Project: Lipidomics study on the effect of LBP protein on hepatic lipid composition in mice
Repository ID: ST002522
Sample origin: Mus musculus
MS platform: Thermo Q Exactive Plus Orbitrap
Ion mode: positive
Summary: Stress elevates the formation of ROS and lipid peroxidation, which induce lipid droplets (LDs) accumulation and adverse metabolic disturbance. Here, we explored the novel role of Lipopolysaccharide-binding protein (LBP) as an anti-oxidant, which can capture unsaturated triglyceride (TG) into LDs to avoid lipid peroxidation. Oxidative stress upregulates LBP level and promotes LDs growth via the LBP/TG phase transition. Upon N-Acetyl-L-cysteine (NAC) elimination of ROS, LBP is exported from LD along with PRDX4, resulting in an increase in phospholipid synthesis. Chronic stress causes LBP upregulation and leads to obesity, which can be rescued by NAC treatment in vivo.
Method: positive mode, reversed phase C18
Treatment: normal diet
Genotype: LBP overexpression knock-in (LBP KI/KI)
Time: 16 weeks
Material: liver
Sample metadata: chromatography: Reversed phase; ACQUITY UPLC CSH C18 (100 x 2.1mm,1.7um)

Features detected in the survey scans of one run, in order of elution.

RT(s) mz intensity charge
646 845.6770 2.9e5 -
646 828.5096 2.1e5 -
646 850.4944 1.9e5 -
646 772.5840 1.8e5 -
646 820.5269 1.5e5 -
646 864.5747 1.2e5 -
646 201.1129 9.9e4 -
646 293.1759 7.5e4 -
647 452.4846 8.4e5 1
647 846.6024 7.6e5 1
647 742.5763 5.6e5 1
647 822.6020 4.4e5 1
647 540.5377 2.6e5 -
647 562.5197 2.2e5 -
647 828.5557 1.8e5 -
647 381.3169 8.9e4 -
650 768.5926 4.4e5 1
650 613.4838 4.3e5 -
650 1253.8155 2.2e5 1
650 556.4447 8.6e4 -
651 1275.7980 1.4e5 -
654 508.5844 8.4e5 1
654 1073.3148 6.2e5 1
654 1072.3140 5.5e5 -
654 686.5746 4.9e5 1
654 682.4905 9.5e4 -
654 362.9278 8.4e4 -
654 272.9456 7.8e4 -
655 684.5601 1.6e6 1
655 796.6256 8.1e5 1
655 705.4897 7.8e5 1
655 822.6415 1.7e5 -
655 712.5913 1.7e5 -
655 800.5605 1.4e5 -
655 601.4837 1.3e5 -
655 430.9160 9.9e4 -
657 782.5734 1.5e6 1
657 778.5788 5.6e5 1
657 804.5551 4.1e5 -
657 754.5786 2.4e5 -
